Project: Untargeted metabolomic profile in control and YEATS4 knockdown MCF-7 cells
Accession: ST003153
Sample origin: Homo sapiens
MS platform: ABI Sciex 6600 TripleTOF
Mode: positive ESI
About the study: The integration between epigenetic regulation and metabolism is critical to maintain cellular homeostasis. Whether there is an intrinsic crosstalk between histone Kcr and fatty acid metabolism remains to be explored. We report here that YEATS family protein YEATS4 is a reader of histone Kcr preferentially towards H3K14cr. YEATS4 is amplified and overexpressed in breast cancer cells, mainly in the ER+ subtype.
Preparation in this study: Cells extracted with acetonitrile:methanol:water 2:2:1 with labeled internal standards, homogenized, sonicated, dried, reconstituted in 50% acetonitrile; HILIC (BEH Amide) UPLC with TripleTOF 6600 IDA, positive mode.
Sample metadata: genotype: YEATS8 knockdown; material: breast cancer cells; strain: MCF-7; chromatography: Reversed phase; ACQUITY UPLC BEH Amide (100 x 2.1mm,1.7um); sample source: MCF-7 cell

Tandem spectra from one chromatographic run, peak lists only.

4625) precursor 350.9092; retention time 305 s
mz,intensity
94.936,100
98.995,33
113.044,33
115.129,33
136.946,67
176.885,33
201.802,33
226.858,29
227.035,29
230.178,29
233.051,29
233.965,29
234.979,29
238.812,29
238.942,29
241.045,29
242.748,29
246.008,29
246.924,33
249.017,29
250.813,29
252.929,33
254.198,29
254.938,29
256.887,29
257.927,29
259.093,29
322.370,33

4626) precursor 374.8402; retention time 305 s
mz,intensity
176.881,100
178.877,14

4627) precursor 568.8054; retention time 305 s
mz,intensity
43.001,4
95.045,4
112.039,4
121.079,4
176.881,100
178.887,8
180.875,4
208.209,4
245.997,8
285.739,4
314.783,4
316.808,4
340.151,4
350.711,4
370.771,8
372.763,12
391.650,3
393.666,3
403.091,3
403.927,3
404.396,4
408.124,3
408.817,4
412.279,3
414.777,4
470.718,4
486.974,4
547.313,4

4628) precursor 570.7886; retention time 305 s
mz,intensity
85.963,5
94.928,5
107.859,5
127.847,5
158.955,5
176.878,100
178.879,27
188.038,5
191.020,5
276.827,16
286.975,5
292.857,5
314.810,16
316.788,5
318.860,5
327.093,5
330.830,52
333.820,5
348.797,5
372.752,5
374.806,43
409.928,5
412.787,11
428.781,5
472.705,5
484.406,5
488.544,5
569.251,5

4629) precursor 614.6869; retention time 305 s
mz,intensity
149.847,10
152.882,10
176.879,100
178.877,19
187.784,10
192.809,10
193.116,10
219.941,10
276.886,10
314.857,19
318.888,19
320.888,19
356.878,10
358.843,10
370.747,10
370.985,10
371.223,10
372.765,38
374.855,19
396.801,10
416.734,10
418.739,10
422.815,10
446.698,19
452.721,48
454.718,48
472.742,19
508.684,48

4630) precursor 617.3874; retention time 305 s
mz,intensity
176.879,1
253.180,1
382.224,1
399.263,1
470.319,1
481.306,1
498.325,1
555.384,1
573.369,1
599.381,1
617.385,100

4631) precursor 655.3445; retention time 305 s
mz,intensity
176.881,6
216.056,1
508.304,1
536.286,2
592.622,1
593.331,1
611.314,5
613.327,1
617.388,21
625.299,1
637.329,2
638.344,1
655.347,100

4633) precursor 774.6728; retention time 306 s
mz,intensity
90.942,4
132.110,4
176.883,29
178.885,4
210.937,4
216.209,4
232.851,4
274.156,4
311.954,4
374.749,4
390.400,4
452.715,21
454.730,13
470.758,8
472.742,8
508.684,67
510.686,21
550.704,24
552.692,63
554.702,17
568.711,8
570.717,17
590.633,32
591.624,8
599.646,8
606.663,100
608.672,21
650.685,21

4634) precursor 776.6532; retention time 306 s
mz,intensity
176.885,30
178.879,6
184.158,3
221.176,3
238.983,3
247.972,3
249.293,3
282.940,3
312.729,3
318.915,6
333.173,3
376.754,3
436.662,3
452.697,3
454.721,3
508.681,19
510.683,32
512.686,6
552.705,15
554.709,15
556.683,6
590.629,100
591.654,6
592.629,32
606.677,6
608.669,29
610.671,6
652.673,6

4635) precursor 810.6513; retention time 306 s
mz,intensity
176.881,18
211.934,6
222.828,6
262.171,6
327.976,6
355.401,6
368.725,6
403.111,6
419.919,6
508.690,32
528.752,12
545.765,6
550.718,18
552.698,29
554.676,12
554.785,12
590.646,18
592.790,12
593.635,18
594.622,12
606.659,100
608.679,12
626.751,12
648.679,12
650.678,24
688.638,12
704.648,24
748.656,12

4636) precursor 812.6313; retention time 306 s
mz,intensity
176.885,24
178.879,24
196.891,8
200.803,8
210.079,8
238.265,8
242.304,8
274.822,8
288.797,8
396.793,8
508.681,16
510.667,16
552.708,16
554.689,24
555.073,16
582.634,16
590.629,100
591.644,16
592.643,32
592.759,16
606.673,16
608.662,74
646.608,32
652.648,16
688.609,47
690.609,16
706.630,24
714.561,16

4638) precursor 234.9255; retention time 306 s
mz,intensity
40.977,25
60.048,25
123.066,25
127.142,21
127.923,21
129.881,21
135.825,21
136.114,21
136.943,75
137.091,21
138.844,25
142.084,21
144.158,21
144.900,21
146.005,25
146.818,21
147.919,21
150.914,21
156.082,25
157.069,21
160.909,25
165.803,21
167.025,25
169.922,21
173.126,21
176.878,25
178.876,100
179.109,25

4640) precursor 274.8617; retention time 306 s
mz,intensity
40.961,4
43.020,3
45.046,3
69.044,4
78.954,4
94.931,11
98.980,7
125.073,4
150.135,4
162.125,4
170.123,4
176.882,100
180.802,3
181.021,3
181.812,3
182.830,3
184.804,3
184.974,3
188.204,3
191.886,3
198.160,3
202.226,3
203.985,3
204.187,3
204.985,3
209.882,4
233.744,4
259.150,4

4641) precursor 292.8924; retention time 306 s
mz,intensity
40.966,7
94.930,28
96.930,38
161.926,7
176.882,100
193.223,6
194.893,7
203.896,6
205.839,6
207.932,6
209.900,6
212.215,6
215.044,6
220.834,6
224.163,6
224.833,6
225.759,6
228.221,6
231.293,6
232.843,7
233.287,6
233.955,6
234.790,6
235.238,6
235.771,6
239.247,7
241.897,6
244.191,6

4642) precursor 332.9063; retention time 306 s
mz,intensity
136.943,100
173.130,3
176.880,24
178.880,3

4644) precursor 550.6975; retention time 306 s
mz,intensity
54.060,7
136.946,7
176.882,100
178.874,14
188.152,7
225.151,7
236.896,7
241.039,7
278.279,7
314.801,21
328.213,7
353.016,6
354.768,7
369.341,6
373.393,6
374.061,6
374.779,6
375.060,6
376.092,6
382.870,7
407.259,6
407.718,6
409.394,6
409.699,6
412.702,6
438.333,7
452.716,21
538.610,7

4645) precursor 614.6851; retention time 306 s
mz,intensity
160.178,12
176.882,89
178.878,36
276.877,12
284.107,12
310.385,12
318.921,12
356.871,24
358.849,12
370.766,12
372.766,48
374.782,12
387.131,12
390.725,12
390.856,24
396.808,24
412.828,24
414.755,12
418.766,12
420.833,12
428.796,12
446.687,24
452.716,100
454.722,36
456.810,24
470.713,12
472.725,12
508.694,48

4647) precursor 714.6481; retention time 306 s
mz,intensity
94.927,20
125.142,20
176.891,80
178.893,40
198.954,20
327.234,20
346.408,20
360.832,20
376.863,40
396.802,40
412.774,20
418.887,20
452.722,40
454.716,60
456.819,20
458.819,20
472.716,20
474.701,20
494.784,20
508.682,100
510.696,100
512.779,20
516.733,20
518.722,40
525.813,20
528.653,40
554.667,40
590.627,80

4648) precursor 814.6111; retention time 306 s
mz,intensity
112.036,14
176.893,14
496.783,14
502.898,14
512.747,28
534.700,14
550.752,28
554.680,14
556.661,14
558.779,14
566.706,28
580.161,14
590.613,42
592.637,89
594.613,14
594.774,14
608.153,14
608.670,14
610.672,28
616.796,14
628.703,14
632.581,14
632.716,14
646.592,100
648.602,28
648.734,14
654.650,14
690.622,70

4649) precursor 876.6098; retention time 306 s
mz,intensity
176.880,40
358.880,7
366.382,7
388.060,7
392.063,7
402.283,7
421.136,7
442.813,7
469.013,7
512.693,7
577.966,7
583.660,7
590.630,14
591.478,7
592.633,40
601.655,7
603.784,7
610.321,7
610.651,7
646.592,100
648.584,50
659.593,21
660.600,29
668.585,14
669.618,14
672.712,14
690.611,98
692.621,63

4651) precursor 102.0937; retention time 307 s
mz,intensity
41.039,8
42.037,8
43.058,4
44.050,4
44.976,4
46.995,4
52.967,4
57.034,4
58.066,100
59.079,12
60.037,4
61.036,4
62.014,4
62.903,4
63.933,4
66.965,4
68.903,4
71.917,4
72.047,4
83.110,4
86.061,4
87.074,8
95.023,4
102.095,4

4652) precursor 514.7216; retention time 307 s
mz,intensity
103.963,10
114.850,10
171.140,10
173.976,10
176.878,100
178.878,50
184.964,10
188.814,10
220.922,10
234.131,10
314.803,20
316.796,30
318.795,20
318.901,30
330.792,10
333.182,10
334.866,10
342.010,10
365.978,10
372.766,20
373.697,20
385.882,10
390.714,10
414.749,10
416.752,40
417.668,10
450.736,10
452.719,20

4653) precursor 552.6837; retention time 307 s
mz,intensity
109.997,17
160.971,17
171.162,17
176.874,100
178.876,34
237.028,17
298.088,17
311.230,17
316.804,34
325.267,17
358.290,17
369.247,15
370.433,15
371.053,15
391.267,15
394.915,34
396.142,15
397.816,15
398.730,17
399.820,15
401.950,15
410.929,17
428.790,17
451.897,17
452.701,69
454.716,34
508.688,17
552.679,17

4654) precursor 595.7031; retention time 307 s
mz,intensity
47.962,18
74.025,18
97.011,18
105.941,18
132.900,18
176.882,100
178.878,18
182.784,18
214.850,18
245.912,18
292.860,18
314.783,18
316.771,36
352.295,18
387.651,18
390.806,18
399.775,18
403.772,18
429.102,15
433.418,15
433.872,15
434.838,15
435.032,15
452.716,18
464.786,18
489.804,18
552.703,18
558.260,18

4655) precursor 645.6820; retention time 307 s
mz,intensity
68.915,25
176.874,100
178.878,50
200.871,25
243.941,25
372.096,25
389.931,50
391.899,25
437.656,21
448.284,21
450.530,21
454.731,21
455.153,25
455.468,25
456.281,21
457.399,21
458.518,21
458.716,50
459.761,21
462.066,21
465.141,21
466.539,21
467.098,21
520.955,25
603.197,25
623.168,25
628.076,25
641.015,25

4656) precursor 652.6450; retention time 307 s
mz,intensity
105.853,16
167.822,16
176.883,100
178.868,32
220.006,16
314.855,16
358.835,32
366.734,16
370.047,16
370.339,16
374.224,16
374.771,16
375.787,16
396.810,16
400.197,16
405.095,16
412.834,16
420.686,16
447.412,16
452.731,48
454.713,48
456.450,16
456.717,16
492.863,32
510.674,48
552.683,32
554.654,48
590.658,32

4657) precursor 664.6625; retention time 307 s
mz,intensity
75.872,33
94.932,33
102.859,33
133.123,33
146.111,33
162.933,33
176.874,100
178.878,33
180.190,33
181.106,33
183.088,33
219.087,33
263.936,33
285.851,33
347.018,33
361.227,33
370.769,67
384.781,33
397.387,67
428.069,33
456.798,33
470.079,33
476.803,33
575.216,33
583.514,33
584.543,33
590.596,33
606.875,33

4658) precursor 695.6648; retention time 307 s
mz,intensity
124.871,25
145.946,25
176.882,100
178.791,25
198.807,25
200.225,25
273.238,25
286.955,25
393.296,25
412.018,25
414.020,25
433.819,25
446.889,25
455.753,25
473.464,25
482.979,25
512.365,25
527.816,25
531.361,25
533.297,25
535.724,25
542.828,25
553.932,25
636.107,25
651.292,50
652.250,25
664.427,25
666.120,25

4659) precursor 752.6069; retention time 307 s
mz,intensity
41.969,33
106.041,33
176.889,67
178.868,33
220.753,33
221.844,33
275.966,33
298.818,33
350.127,67
363.825,33
396.802,33
414.792,33
456.822,67
479.240,33
510.665,33
512.779,67
525.046,33
550.729,33
554.673,67
556.761,33
566.790,33
583.296,67
585.743,67
590.613,100
592.647,100
592.866,33
594.016,33
646.606,100

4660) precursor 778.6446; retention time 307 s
mz,intensity
176.880,31
178.878,8
207.221,8
249.741,8
270.751,8
286.310,8
314.160,8
373.056,8
394.912,8
454.710,8
509.586,8
510.700,8
512.690,15
527.907,8
533.180,8
538.610,8
554.693,8
556.684,8
558.719,8
585.661,8
590.610,8
592.627,100
594.640,8
602.614,8
610.662,23
654.661,8
654.762,8
669.167,8

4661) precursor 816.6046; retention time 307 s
mz,intensity
44.923,25
72.988,25
101.932,25
146.058,25
148.949,25
160.150,25
176.883,75
178.876,25
184.031,25
216.975,25
320.295,25
347.136,25
370.206,25
463.149,25
475.378,25
516.519,25
534.739,50
552.719,25
558.659,25
568.293,25
575.610,25
577.139,25
590.719,50
592.647,50
594.616,75
632.698,75
648.598,100
692.591,50

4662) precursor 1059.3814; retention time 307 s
mz,intensity
131.058,2
176.872,2
263.288,2
290.343,2
316.779,2
321.332,2
371.662,2
392.335,2
427.795,2
466.169,2
473.871,2
478.926,2
543.182,2
556.522,2
614.756,2
628.248,2
646.996,2
648.616,2
661.796,2
688.511,2
708.295,2
752.542,3
758.511,2
759.513,2
780.529,5
781.534,7
1029.360,3
1059.394,100

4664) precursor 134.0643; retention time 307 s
mz,intensity
40.966,43
41.907,43
42.025,43
44.051,43
44.936,43
45.933,43
47.950,43
50.925,50
53.042,43
55.047,43
56.051,43
57.038,43
57.934,43
59.054,43
60.084,43
62.017,43
64.929,100
69.069,43
70.065,43
70.960,43
71.084,50
72.992,50
74.025,100
75.030,50
78.002,43
78.914,43
79.904,43
90.921,100

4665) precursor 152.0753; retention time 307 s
mz,intensity
42.931,21
43.932,21
44.968,21
46.970,25
52.002,21
54.037,21
56.053,50
57.921,21
59.056,25
60.023,25
63.011,50
63.920,21
69.982,25
79.058,25
80.055,25
94.050,25
96.060,25
106.068,25
107.078,75
108.107,21
110.071,21
111.026,21
114.942,21
115.850,21
116.054,21
123.159,25
134.061,100
152.077,25

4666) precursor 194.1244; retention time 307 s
mz,intensity
40.962,12
42.943,12
44.923,12
45.033,12
50.948,12
51.981,12
54.950,15
58.067,29
59.080,15
88.002,15
107.053,58
112.027,29
120.008,15
121.150,15
134.058,15
135.045,100
135.901,12
138.964,12
143.098,12
144.076,12
146.955,12
147.067,15
148.040,29
149.126,15
177.172,15
179.066,15
183.221,15
194.127,15

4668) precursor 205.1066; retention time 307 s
mz,intensity
45.059,6
46.067,6
60.081,40
67.045,9
71.065,6
74.008,6
85.030,33
86.032,15
87.046,6
100.023,100
146.029,24
159.136,6

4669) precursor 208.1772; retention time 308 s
mz,intensity
43.998,5
60.081,12
80.052,5
81.038,5
82.105,5
84.048,5
84.994,5
89.876,6
100.027,12
123.070,12
131.045,5
131.997,5
133.133,6
135.068,5
135.909,5
136.081,5
141.174,5
145.064,5
146.024,5
147.989,5
148.893,5
152.044,5
161.167,5
162.077,5
165.125,12
192.147,12
193.155,29
208.175,100

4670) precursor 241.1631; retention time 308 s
mz,intensity
40.962,8
58.069,10
70.068,4
84.083,8
94.931,6
96.931,6
98.977,100
116.988,6
128.109,8
144.105,4
168.102,4
178.880,10
196.104,10
241.162,69

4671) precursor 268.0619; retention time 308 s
mz,intensity
54.013,16
58.066,16
59.050,16
73.012,16
98.979,48
111.926,16
124.995,16
127.014,16
135.868,16
136.068,48
181.020,14
182.196,14
183.050,14
185.883,14
187.966,14
191.870,14
195.229,14
196.094,14
197.213,14
197.934,16
199.821,14
201.083,14
202.150,14
204.833,16
213.160,16
223.991,48
241.164,100
242.000,16

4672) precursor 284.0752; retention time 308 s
mz,intensity
43.945,50
59.051,50
70.055,50
81.041,50
123.071,50
129.905,50
136.065,100
151.131,50
152.053,50
199.192,43
200.022,50
200.249,43
202.914,43
204.784,50
205.098,43
208.027,43
208.833,43
209.798,43
211.177,43
212.750,43
213.068,43
213.869,43
214.770,43
216.210,50
230.736,50
233.103,50
248.125,50
257.082,50

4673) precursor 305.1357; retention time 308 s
mz,intensity
77.107,14
83.059,27
95.064,27
110.073,27
112.090,55
120.059,27
122.063,41
123.056,14
124.077,14
131.029,14
138.831,14
146.033,14
150.060,69
151.137,14
152.058,14
154.931,14
156.093,14
175.088,27
200.086,27
214.105,27
226.099,55
232.112,27
242.094,41
243.141,55
244.113,41
261.149,27
270.098,100
288.108,41

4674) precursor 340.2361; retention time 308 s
mz,intensity
58.057,7
62.053,7
75.110,14
79.882,7
94.926,7
96.931,7
110.074,7
124.081,7
141.834,7
149.027,14
163.943,7
176.880,92
177.887,14
178.878,100
221.993,7
222.867,6
223.156,6
226.105,7
227.059,6
227.795,6
241.166,14
243.125,7
244.130,7
275.828,7
279.098,14
294.322,7
305.146,7
327.300,7

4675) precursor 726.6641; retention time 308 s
mz,intensity
40.940,17
59.073,17
88.902,17
107.030,17
158.161,17
176.878,100
177.889,17
178.882,34
187.862,17
225.824,17
226.173,17
260.013,17
306.220,17
340.227,17
383.759,17
384.997,17
389.324,17
396.111,17
424.796,17
429.757,17
432.854,34
438.301,34
496.728,51
511.196,17
516.200,17
524.223,17
530.759,34
569.470,17

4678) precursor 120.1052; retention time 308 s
mz,intensity
43.018,12
44.049,5
58.066,100
59.074,59
60.082,14
74.096,4
102.093,87
120.105,5

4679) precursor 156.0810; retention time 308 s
mz,intensity
40.963,12
46.036,5
46.965,5
48.031,5
56.049,12
56.966,6
58.066,53
59.073,25
67.043,5
68.052,12
69.047,5
70.963,6
72.083,25
81.052,6
82.054,18
83.060,51
85.080,12
93.048,25
95.068,6
96.060,6
97.076,6
102.093,25
104.938,5
107.111,5
109.015,5
110.074,100
113.044,6
142.950,12

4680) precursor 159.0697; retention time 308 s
mz,intensity
40.959,15
42.009,15
43.019,15
46.070,15
54.034,15
54.987,36
56.965,18
59.064,18
71.062,18
71.955,18
72.083,54
72.892,18
73.955,18
93.047,18
97.040,18
98.979,100
101.109,15
110.074,18
115.045,18
115.863,15
116.036,15
117.061,36
118.125,15
118.987,15
121.950,15
124.841,15
130.048,18
132.080,18

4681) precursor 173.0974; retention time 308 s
mz,intensity
41.969,4
69.044,10
70.068,100
72.055,5
73.031,4
74.011,4
76.976,4
82.050,5
83.050,5
83.983,5
85.012,5
99.018,5
116.077,5
125.108,4
127.090,4
129.053,4
129.940,4
130.158,5
130.837,4
133.010,4
134.108,4
136.086,4
137.149,4
139.143,4
140.016,5
140.174,4
156.093,5
173.097,10

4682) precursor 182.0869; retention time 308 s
mz,intensity
77.039,12
91.057,100
95.052,38
98.977,14
99.979,5
107.056,3
118.069,3
119.051,46
123.046,50
136.081,28
147.048,5

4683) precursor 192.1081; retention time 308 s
mz,intensity
43.020,8
45.057,7
45.956,7
77.039,8
91.057,25
93.074,8
95.038,8
98.981,16
100.023,8
111.075,8
114.977,8
118.064,8
119.051,25
123.046,25
130.014,8
130.987,7
132.086,8
134.064,8
136.080,33
136.877,7
139.078,7
139.853,7
146.106,41
147.105,74
162.955,8
163.188,8
177.084,16
192.108,100

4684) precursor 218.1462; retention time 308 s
mz,intensity
43.018,8
45.034,6
57.036,4
60.082,8
69.035,4
85.031,45
87.049,16
113.062,90
115.039,11
144.108,4
145.081,4
159.069,100

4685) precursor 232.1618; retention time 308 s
mz,intensity
57.035,9
60.085,9
85.031,100
87.043,18
104.903,9
113.061,18
150.985,8
152.849,8
152.962,8
154.167,8
155.912,8
159.067,18
159.876,8
161.019,8
162.000,8
162.937,8
163.838,8
164.033,8
165.050,8
166.169,8
169.099,8
170.083,8
176.878,9
183.172,9
184.920,9
189.137,9
204.089,9
229.753,9
